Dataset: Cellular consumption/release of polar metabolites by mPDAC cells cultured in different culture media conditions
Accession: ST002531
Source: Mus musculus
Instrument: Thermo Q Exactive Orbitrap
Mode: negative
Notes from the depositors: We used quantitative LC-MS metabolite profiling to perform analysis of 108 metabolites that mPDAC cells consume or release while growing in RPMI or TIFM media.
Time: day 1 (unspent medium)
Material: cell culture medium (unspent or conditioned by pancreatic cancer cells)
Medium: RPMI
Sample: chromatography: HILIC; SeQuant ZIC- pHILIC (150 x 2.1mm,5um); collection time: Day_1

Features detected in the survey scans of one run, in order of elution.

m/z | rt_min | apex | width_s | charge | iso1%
213.965 | 2.62 | 5.0e4 | 13 | - | -
424.004 | 2.62 | 2.4e4 | 5 | - | -
147.031 | 2.62 | 2.4e4 | 25 | - | -
170.084 | 2.62 | 2.2e4 | 23 | - | -
112.986 | 2.64 | 3.4e4 | 21 | - | -
176.896 | 2.64 | 1.9e4 | 41 | - | -
189.078 | 2.64 | 1.9e4 | 31 | - | -
172.099 | 2.64 | 1.7e4 | 13 | - | -
210.933 | 2.66 | 6.4e4 | 30 | - | -
337.901 | 2.66 | 2.6e4 | 58 | - | -
81.046 | 2.66 | 2.6e4 | 18 | - | -
174.956 | 2.68 | 8.0e4 | 34 | - | -
135.046 | 2.68 | 6.4e4 | 15 | - | -
411.093 | 2.68 | 3.7e4 | 37 | - | -
118.928 | 2.68 | 3.6e4 | 42 | - | -
142.918 | 2.68 | 2.8e4 | 53 | - | -
203.003 | 2.68 | 2.7e4 | 15 | - | -
192.913 | 2.70 | 1.2e5 | 47 | - | -
638.166 | 2.70 | 2.9e4 | 25 | - | -
195.089 | 2.70 | 2.2e4 | 12 | - | -
187.063 | 2.70 | 2.1e4 | 28 | - | -
624.529 | 2.70 | 1.7e4 | 29 | - | -
76.971 | 2.72 | 1.1e5 | 8 | - | -
114.935 | 2.72 | 4.9e4 | 54 | - | -
85.013 | 2.72 | 3.5e4 | 46 | - | -
162.961 | 2.72 | 2.9e4 | 18 | - | -
116.908 | 2.72 | 2.7e4 | 13 | - | -
118.905 | 2.72 | 2.7e4 | 15 | - | -
192.068 | 2.72 | 2.4e4 | 18 | - | -
250.039 | 2.72 | 2.2e4 | 19 | - | -
194.941 | 2.72 | 2.1e4 | 24 | - | -
116.036 | 2.72 | 1.8e4 | 37 | - | -
154.949 | 2.74 | 8.0e4 | 37 | - | -
184.063 | 2.74 | 3.6e4 | 59 | - | -
157.088 | 2.74 | 2.2e4 | 23 | - | -
146.988 | 2.74 | 2.2e4 | 12 | - | -
137.025 | 2.74 | 2.2e4 | 32 | - | -
117.930 | 2.76 | 1.1e5 | 192 | - | -
91.023 | 2.76 | 7.9e4 | 15 | - | -
179.013 | 2.76 | 6.1e4 | 13 | - | -
86.000 | 2.76 | 5.2e4 | 26 | - | -
105.990 | 2.76 | 2.8e4 | 10 | - | -
137.941 | 2.76 | 2.5e4 | 61 | - | -
90.972 | 2.76 | 1.8e4 | 23 | - | -
235.955 | 2.78 | 1.3e5 | 34 | - | -
164.048 | 2.78 | 4.2e4 | 11 | - | -
242.009 | 2.78 | 2.0e4 | 15 | - | -
171.013 | 2.78 | 2.0e4 | 16 | - | -
196.912 | 2.80 | 4.0e4 | 34 | - | -
254.884 | 2.82 | 6.0e4 | 41 | - | -
545.028 | 2.82 | 6.0e4 | 16 | - | -
270.891 | 2.82 | 3.8e4 | 29 | - | -
373.058 | 2.82 | 3.3e4 | 13 | - | -
307.122 | 2.82 | 2.6e4 | 16 | - | -
343.066 | 2.82 | 1.9e4 | 27 | - | -
232.926 | 2.84 | 1.1e5 | 35 | - | -
88.005 | 2.84 | 3.2e4 | 34 | - | -
310.904 | 2.84 | 3.0e4 | 38 | - | -
137.988 | 2.84 | 1.9e4 | 21 | - | -
233.926 | 2.84 | 1.8e4 | 27 | - | -
138.971 | 2.86 | 2.0e4 | 68 | - | -
114.020 | 2.86 | 1.8e4 | 46 | - | -
173.959 | 2.88 | 1.1e5 | 36 | - | -
80.917 | 2.88 | 3.4e4 | 45 | - | -
138.021 | 2.88 | 2.1e4 | 33 | - | -
164.037 | 2.88 | 1.9e4 | 48 | - | -
139.065 | 2.90 | 7.1e4 | 17 | - | -
166.959 | 2.90 | 6.3e4 | 271 | - | -
159.543 | 2.90 | 3.4e4 | 35 | - | -
104.004 | 2.90 | 2.4e4 | 36 | - | -
546.030 | 2.90 | 2.3e4 | 13 | - | -
313.933 | 2.90 | 2.2e4 | 28 | - | -
196.905 | 2.92 | 1.1e5 | 42 | - | -
236.955 | 2.92 | 2.0e4 | 13 | - | -
350.863 | 2.94 | 8.2e4 | 36 | - | -
77.015 | 2.94 | 5.2e4 | 17 | - | -
499.153 | 2.94 | 2.5e4 | 40 | - | -
373.068 | 2.94 | 1.9e4 | 15 | - | -
94.978 | 2.96 | 3.5e4 | 56 | - | -
338.898 | 2.96 | 2.2e4 | 38 | - | -
158.083 | 2.96 | 2.1e4 | 15 | - | -
113.025 | 2.96 | 1.9e4 | 23 | - | -
194.898 | 2.96 | 1.9e4 | 17 | - | -
553.800 | 2.96 | 1.8e4 | 8 | - | -
76.971 | 2.98 | 1.2e5 | 23 | - | -
252.886 | 2.98 | 5.7e4 | 38 | - | -
297.919 | 2.98 | 2.4e4 | 47 | - | -
414.879 | 3.00 | 2.5e4 | 39 | - | -
290.896 | 3.00 | 1.7e4 | 27 | - | -
96.978 | 3.02 | 1.2e5 | 18 | - | -
273.885 | 3.02 | 1.1e5 | 47 | - | -
274.882 | 3.02 | 5.2e4 | 39 | - | -
104.004 | 3.02 | 2.9e4 | 10 | - | -
178.052 | 3.04 | 3.6e4 | 15 | - | -
351.863 | 3.04 | 2.2e4 | 29 | - | -
638.147 | 3.04 | 2.2e4 | 9 | - | -
194.057 | 3.04 | 2.0e4 | 13 | - | -
94.994 | 3.06 | 2.1e4 | 15 | - | -
220.938 | 3.12 | 3.6e4 | 174 | - | -
779.653 | 3.12 | 2.2e4 | 17 | - | -
96.978 | 3.14 | 1.1e5 | 35 | - | -
164.985 | 3.16 | 3.6e4 | 127 | - | -
75.003 | 3.18 | 6.1e4 | 6 | - | -
94.985 | 3.18 | 3.5e4 | 24 | - | -
197.105 | 3.20 | 1.1e5 | 13 | - | -
133.924 | 3.20 | 2.4e4 | 34 | - | -
662.405 | 3.20 | 2.1e4 | 18 | - | -
260.930 | 3.20 | 2.0e4 | 45 | - | -
99.926 | 3.20 | 1.9e4 | 30 | - | -
188.988 | 3.22 | 6.1e4 | 18 | - | -
75.026 | 3.24 | 2.3e4 | 15 | - | -
168.051 | 3.24 | 2.1e4 | 112 | - | -
140.979 | 3.24 | 2.0e4 | 55 | - | -
75.007 | 3.26 | 1.0e5 | 5 | - | -
116.026 | 3.28 | 2.1e4 | 45 | - | -
136.045 | 3.28 | 2.0e4 | 18 | - | -
865.164 | 3.28 | 1.9e4 | 48 | - | -
340.206 | 3.28 | 1.9e4 | 17 | - | -
159.484 | 3.28 | 1.8e4 | 12 | - | -
423.939 | 3.28 | 1.7e4 | 9 | - | -
166.995 | 3.32 | 2.6e4 | 23 | - | -
90.010 | 3.34 | 2.1e4 | 36 | - | -
199.172 | 3.34 | 1.8e4 | 23 | - | -
424.003 | 3.36 | 3.3e4 | 9 | - | -
75.018 | 3.36 | 3.3e4 | 13 | - | -
115.922 | 3.36 | 2.8e4 | 24 | - | -
75.000 | 3.36 | 2.7e4 | 21 | - | -
335.018 | 3.36 | 2.0e4 | 7 | - | -
127.012 | 3.36 | 2.0e4 | 21 | - | -
336.330 | 3.38 | 3.2e4 | 35 | - | -
93.010 | 3.38 | 2.7e4 | 13 | - | -
440.876 | 3.38 | 2.2e4 | 31 | - | -
109.997 | 3.38 | 2.0e4 | 21 | - | -
165.042 | 3.38 | 2.0e4 | 23 | - | -
104.004 | 3.38 | 1.9e4 | 6 | - | -
74.992 | 3.38 | 1.7e4 | 16 | - | -
248.082 | 3.40 | 2.9e4 | 25 | - | -
341.076 | 3.40 | 2.2e4 | 7 | - | -
464.320 | 3.40 | 1.7e4 | 6 | - | -
154.088 | 3.42 | 9.5e4 | 14 | - | -
159.539 | 3.42 | 3.6e4 | 10 | - | -
132.924 | 3.45 | 2.1e5 | 91 | - | -
143.109 | 3.45 | 1.2e5 | 18 | - | -
239.061 | 3.45 | 2.2e4 | 16 | - | -
662.393 | 3.45 | 2.0e4 | 16 | - | -
294.906 | 3.45 | 1.9e4 | 62 | - | -
171.104 | 3.45 | 1.8e4 | 23 | - | -
235.123 | 3.45 | 1.8e4 | 20 | - | -
171.140 | 3.45 | 1.7e4 | 13 | - | -
163.114 | 3.47 | 1.3e5 | 29 | 1 | 15
115.077 | 3.47 | 8.4e4 | 7 | - | -
260.131 | 3.47 | 3.0e4 | 12 | - | -
163.989 | 3.47 | 1.9e4 | 47 | - | -
149.062 | 3.47 | 1.7e4 | 7 | - | -
285.128 | 3.49 | 3.0e4 | 7 | - | -
238.110 | 3.49 | 3.0e4 | 14 | - | -
135.046 | 3.51 | 2.0e5 | 5 | - | -
164.048 | 3.51 | 1.4e5 | 5 | - | -
307.121 | 3.51 | 1.3e5 | 7 | - | -
75.015 | 3.51 | 6.2e4 | 10 | - | -
157.052 | 3.51 | 3.2e4 | 8 | - | -
609.197 | 3.51 | 3.1e4 | 5 | - | -
393.045 | 3.51 | 3.1e4 | 10 | - | -
372.159 | 3.51 | 3.1e4 | 7 | - | -
157.088 | 3.51 | 3.0e4 | 13 | - | -
139.977 | 3.51 | 2.8e4 | 11 | - | -
159.544 | 3.51 | 2.5e4 | 11 | - | -
131.072 | 3.51 | 2.3e4 | 6 | - | -
129.078 | 3.51 | 2.2e4 | 5 | - | -
187.063 | 3.51 | 2.1e4 | 6 | - | -
75.018 | 3.51 | 1.8e4 | 23 | - | -
423.933 | 3.51 | 1.7e4 | 31 | - | -
226.019 | 3.51 | 1.7e4 | 13 | - | -
545.028 | 3.53 | 1.4e5 | 8 | 1 | 28
158.083 | 3.53 | 9.6e4 | 7 | - | -
101.061 | 3.53 | 8.2e4 | 7 | - | -
192.068 | 3.53 | 6.1e4 | 7 | - | -
130.932 | 3.53 | 4.8e4 | 12 | - | -
178.967 | 3.53 | 4.6e4 | 5 | - | -
185.083 | 3.53 | 4.2e4 | 7 | - | -
171.068 | 3.53 | 4.0e4 | 14 | - | -
172.099 | 3.53 | 3.8e4 | 5 | - | -
165.051 | 3.53 | 3.6e4 | 6 | - | -
123.057 | 3.53 | 3.4e4 | 6 | - | -
133.088 | 3.53 | 3.4e4 | 8 | - | -
159.104 | 3.53 | 3.1e4 | 6 | - | -
143.072 | 3.53 | 3.1e4 | 10 | - | -
177.021 | 3.53 | 2.9e4 | 7 | - | -
120.058 | 3.53 | 2.9e4 | 6 | - | -
204.045 | 3.53 | 2.1e4 | 5 | - | -
159.483 | 3.53 | 2.1e4 | 75 | - | -
523.381 | 3.53 | 1.9e4 | 85 | - | -
137.968 | 3.53 | 1.9e4 | 24 | - | -
107.054 | 3.53 | 1.8e4 | 5 | - | -
101.036 | 3.53 | 1.8e4 | 8 | - | -
407.283 | 3.53 | 1.7e4 | 5 | - | -
162.904 | 3.55 | 6.3e4 | 8 | - | -
164.901 | 3.55 | 4.6e4 | 6 | - | -
180.071 | 3.55 | 3.3e4 | 7 | - | -
293.109 | 3.55 | 2.7e4 | 16 | - | -
209.047 | 3.55 | 2.6e4 | 5 | - | -
167.059 | 3.55 | 2.0e4 | 36 | - | -
240.145 | 3.55 | 1.9e4 | 29 | - | -
149.002 | 3.55 | 1.7e4 | 6 | - | -
188.037 | 3.58 | 8.2e4 | 8 | - | -
368.023 | 3.58 | 3.3e4 | 7 | - | -
194.078 | 3.58 | 3.1e4 | 7 | - | -
150.067 | 3.58 | 2.8e4 | 8 | - | -
144.047 | 3.58 | 2.3e4 | 13 | - | -
132.930 | 3.60 | 3.5e4 | 16 | - | -
638.150 | 3.62 | 2.9e4 | 34 | - | -
194.870 | 3.64 | 1.8e5 | 12 | - | -
107.935 | 3.64 | 1.5e5 | 14 | - | -
214.834 | 3.64 | 9.3e4 | 11 | - | -
127.898 | 3.64 | 9.0e4 | 20 | - | -
205.834 | 3.64 | 8.8e4 | 11 | - | -
212.836 | 3.64 | 8.2e4 | 12 | - | -
116.935 | 3.64 | 6.3e4 | 17 | - | -
198.867 | 3.64 | 3.7e4 | 12 | - | -
144.917 | 3.64 | 2.6e4 | 23 | - | -
207.109 | 3.64 | 2.4e4 | 10 | - | -
196.868 | 3.66 | 1.8e5 | 11 | - | -
114.937 | 3.66 | 1.1e5 | 14 | - | -
195.062 | 3.66 | 5.9e4 | 10 | - | -
169.851 | 3.66 | 5.5e4 | 19 | - | -
75.012 | 3.66 | 5.5e4 | 33 | - | -
187.907 | 3.66 | 3.8e4 | 16 | - | -
216.832 | 3.66 | 3.7e4 | 11 | - | -
207.832 | 3.66 | 2.2e4 | 10 | - | -
122.073 | 3.66 | 1.9e4 | 13 | - | -
159.597 | 3.66 | 1.8e4 | 7 | - | -
125.901 | 3.68 | 1.1e5 | 17 | - | -
130.932 | 3.68 | 8.2e4 | 8 | - | -
203.836 | 3.68 | 6.9e4 | 11 | - | -
94.978 | 3.68 | 3.8e4 | 17 | - | -
134.866 | 3.68 | 2.6e4 | 13 | - | -
171.849 | 3.68 | 2.5e4 | 11 | - | -
605.998 | 3.68 | 2.3e4 | 16 | - | -
178.817 | 3.68 | 1.8e4 | 15 | - | -
350.363 | 3.68 | 1.7e4 | 29 | - | -
375.034 | 3.70 | 1.1e5 | 13 | 1 | 21
242.015 | 3.70 | 6.5e4 | 12 | - | -
132.869 | 3.70 | 4.0e4 | 18 | - | -
114.903 | 3.70 | 2.7e4 | 13 | - | -
195.915 | 3.70 | 2.5e4 | 22 | - | -
146.927 | 3.70 | 2.0e4 | 7 | - | -
75.012 | 3.73 | 6.9e4 | 24 | - | -
167.853 | 3.73 | 4.2e4 | 22 | - | -
115.004 | 3.73 | 3.2e4 | 30 | - | -
613.734 | 3.73 | 2.1e4 | 16 | - | -
604.996 | 3.75 | 6.0e4 | 17 | - | -
229.041 | 3.75 | 3.6e4 | 13 | - | -
729.094 | 3.75 | 2.9e4 | 10 | - | -
352.044 | 3.75 | 2.5e4 | 10 | - | -
176.022 | 3.77 | 1.2e5 | 13 | 2 | 19
206.050 | 3.77 | 4.0e4 | 11 | - | -
182.962 | 3.77 | 3.0e4 | 11 | - | -
415.027 | 3.77 | 2.2e4 | 13 | - | -
104.004 | 3.77 | 2.1e4 | 33 | - | -
101.025 | 3.79 | 4.3e4 | 17 | - | -
297.920 | 3.81 | 2.3e4 | 121 | - | -
106.004 | 3.81 | 1.8e4 | 10 | - | -
141.925 | 3.83 | 3.3e4 | 24 | - | -
115.004 | 3.83 | 2.8e4 | 11 | - | -
176.040 | 3.83 | 2.7e4 | 13 | - | -
298.959 | 3.85 | 1.2e5 | 10 | - | -
159.540 | 3.85 | 3.6e4 | 19 | - | -
126.988 | 3.85 | 3.3e4 | 9 | - | -
376.937 | 3.85 | 2.2e4 | 10 | - | -
90.019 | 3.85 | 1.7e4 | 28 | - | -
76.971 | 3.87 | 1.1e5 | 13 | - | -
865.165 | 3.87 | 1.8e4 | 19 | - | -
205.093 | 3.89 | 2.0e4 | 18 | - | -
169.001 | 3.89 | 1.9e4 | 13 | - | -
221.156 | 3.91 | 1.9e4 | 18 | - | -
379.146 | 3.93 | 3.4e4 | 12 | - | -
189.070 | 3.93 | 2.0e4 | 6 | - | -
194.941 | 3.93 | 1.8e4 | 25 | - | -
159.068 | 3.95 | 3.5e4 | 25 | - | -
130.932 | 3.95 | 2.0e4 | 5 | - | -
141.020 | 3.95 | 1.8e4 | 42 | - | -
233.976 | 3.95 | 1.8e4 | 29 | - | -
139.077 | 3.97 | 4.9e4 | 14 | - | -
137.941 | 3.97 | 2.4e4 | 15 | - | -
357.034 | 3.99 | 4.7e4 | 14 | - | -
125.901 | 3.99 | 4.4e4 | 10 | - | -
138.057 | 3.99 | 2.1e4 | 23 | - | -
335.021 | 3.99 | 2.1e4 | 5 | - | -
436.861 | 3.99 | 2.0e4 | 89 | - | -
159.601 | 3.99 | 1.8e4 | 25 | - | -
147.031 | 4.01 | 5.2e4 | 14 | - | -
104.004 | 4.01 | 1.7e4 | 8 | - | -
145.985 | 4.03 | 2.5e4 | 31 | - | -
294.906 | 4.03 | 2.2e4 | 16 | - | -
146.026 | 4.03 | 2.1e4 | 12 | - | -
553.800 | 4.03 | 2.1e4 | 12 | - | -
206.952 | 4.03 | 2.0e4 | 40 | - | -
133.043 | 4.03 | 1.9e4 | 13 | - | -
360.891 | 4.03 | 1.8e4 | 18 | - | -
76.971 | 4.05 | 1.2e5 | 8 | - | -
138.068 | 4.05 | 4.3e4 | 10 | - | -
368.031 | 4.05 | 2.6e4 | 14 | - | -
349.024 | 4.05 | 2.3e4 | 11 | - | -
150.057 | 4.07 | 3.7e4 | 13 | - | -
192.090 | 4.09 | 3.3e4 | 14 | - | -
115.004 | 4.09 | 3.2e4 | 11 | - | -
424.026 | 4.09 | 2.4e4 | 8 | - | -
553.835 | 4.09 | 2.1e4 | 8 | - | -
267.093 | 4.11 | 2.0e5 | 16 | 1 | 16
141.925 | 4.11 | 3.7e4 | 34 | - | -
350.020 | 4.13 | 8.5e4 | 13 | 1 | 13
77.015 | 4.15 | 6.3e4 | 71 | - | -
115.004 | 4.15 | 4.0e4 | 6 | - | -
159.541 | 4.15 | 3.5e4 | 36 | - | -
424.039 | 4.15 | 2.2e4 | 7 | - | -
104.004 | 4.15 | 2.1e4 | 10 | - | -
144.068 | 4.17 | 2.8e4 | 13 | - | -
193.102 | 4.17 | 2.5e4 | 14 | - | -
133.993 | 4.19 | 9.0e4 | 13 | - | -
119.977 | 4.19 | 2.2e4 | 6 | - | -
427.998 | 4.19 | 1.7e4 | 16 | - | -
227.999 | 4.21 | 2.3e4 | 12 | - | -
255.090 | 4.23 | 3.9e4 | 22 | - | -
398.876 | 4.23 | 2.5e4 | 66 | - | -
163.091 | 4.25 | 3.3e4 | 11 | - | -
248.082 | 4.25 | 1.9e4 | 41 | - | -
192.983 | 4.25 | 1.7e4 | 12 | - | -
76.971 | 4.29 | 1.2e5 | 12 | - | -
357.104 | 4.29 | 3.2e4 | 13 | - | -
145.052 | 4.29 | 2.1e4 | 33 | - | -
104.004 | 4.29 | 1.8e4 | 11 | - | -
194.047 | 4.31 | 7.7e4 | 12 | - | -
175.026 | 4.31 | 2.7e4 | 28 | - | -
115.004 | 4.33 | 4.4e4 | 63 | - | -
100.041 | 4.33 | 1.7e4 | 12 | - | -
115.034 | 4.35 | 3.5e4 | 11 | - | -
122.968 | 4.37 | 7.3e4 | 235 | - | -
134.974 | 4.37 | 2.2e4 | 30 | - | -
106.004 | 4.37 | 2.0e4 | 23 | - | -
126.954 | 4.39 | 3.7e4 | 12 | - | -
177.042 | 4.39 | 1.9e4 | 16 | - | -
292.894 | 4.41 | 1.8e4 | 22 | - | -
212.004 | 4.43 | 6.2e4 | 15 | - | -
85.005 | 4.43 | 2.2e4 | 16 | - | -
255.994 | 4.45 | 3.0e4 | 12 | - | -
352.861 | 4.45 | 2.1e4 | 75 | - | -
137.988 | 4.45 | 2.1e4 | 53 | - | -
326.190 | 4.45 | 1.9e4 | 89 | - | -
194.917 | 4.45 | 1.8e4 | 22 | - | -
320.898 | 4.47 | 4.0e4 | 113 | - | -
136.992 | 4.47 | 2.9e4 | 13 | - | -
376.860 | 4.47 | 1.9e4 | 11 | - | -
316.893 | 4.47 | 1.8e4 | 23 | - | -
204.068 | 4.49 | 2.0e5 | 15 | 1 | 15
424.033 | 4.49 | 2.6e4 | 5 | - | -
115.922 | 4.49 | 2.5e4 | 59 | - | -
553.840 | 4.49 | 2.3e4 | 7 | - | -
94.990 | 4.49 | 1.8e4 | 10 | - | -
144.050 | 4.51 | 1.8e5 | 16 | - | -
281.110 | 4.51 | 7.2e4 | 15 | - | -
378.035 | 4.51 | 2.3e4 | 16 | - | -
523.381 | 4.51 | 1.7e4 | 50 | - | -
335.045 | 4.53 | 1.9e4 | 8 | - | -
463.062 | 4.53 | 1.9e4 | 15 | - | -
104.004 | 4.53 | 1.8e4 | 16 | - | -
179.036 | 4.55 | 2.8e4 | 19 | - | -
181.102 | 4.57 | 1.2e5 | 16 | - | -
188.067 | 4.57 | 3.3e4 | 22 | - | -
380.908 | 4.57 | 2.8e4 | 72 | - | -
299.915 | 4.57 | 2.2e4 | 29 | - | -
400.871 | 4.57 | 2.0e4 | 17 | - | -
753.652 | 4.57 | 1.8e4 | 11 | - | -
94.978 | 4.59 | 3.8e4 | 12 | - | -
141.925 | 4.59 | 3.2e4 | 6 | - | -
355.069 | 4.59 | 2.1e4 | 16 | - | -
267.093 | 4.61 | 4.2e4 | 17 | - | -
424.001 | 4.61 | 2.8e4 | 7 | - | -
186.042 | 4.61 | 2.3e4 | 15 | - | -
415.981 | 4.63 | 4.7e4 | 11 | - | -
277.933 | 4.63 | 1.9e4 | 60 | - | -
662.406 | 4.63 | 1.7e4 | 21 | - | -
222.079 | 4.65 | 6.6e4 | 17 | 1 | 19
540.835 | 4.65 | 2.2e4 | 17 | - | -
332.862 | 4.67 | 2.2e4 | 12 | - | -
184.969 | 4.69 | 4.8e4 | 227 | - | -
159.539 | 4.69 | 2.9e4 | 8 | - | -
330.864 | 4.69 | 2.0e4 | 24 | - | -
396.045 | 4.69 | 2.0e4 | 16 | - | -
335.021 | 4.69 | 2.0e4 | 8 | - | -
204.915 | 4.69 | 1.7e4 | 47 | - | -
188.941 | 4.71 | 8.1e4 | 271 | - | -
77.015 | 4.71 | 5.0e4 | 12 | - | -
513.168 | 4.71 | 2.1e4 | 46 | - | -
138.021 | 4.71 | 1.8e4 | 87 | - | -
276.934 | 4.73 | 8.1e4 | 277 | - | -
141.925 | 4.73 | 3.8e4 | 10 | - | -
258.923 | 4.75 | 6.6e4 | 163 | - | -
396.868 | 4.75 | 2.0e4 | 51 | - | -
480.868 | 4.75 | 1.8e4 | 60 | - | -
865.189 | 4.75 | 1.8e4 | 18 | - | -
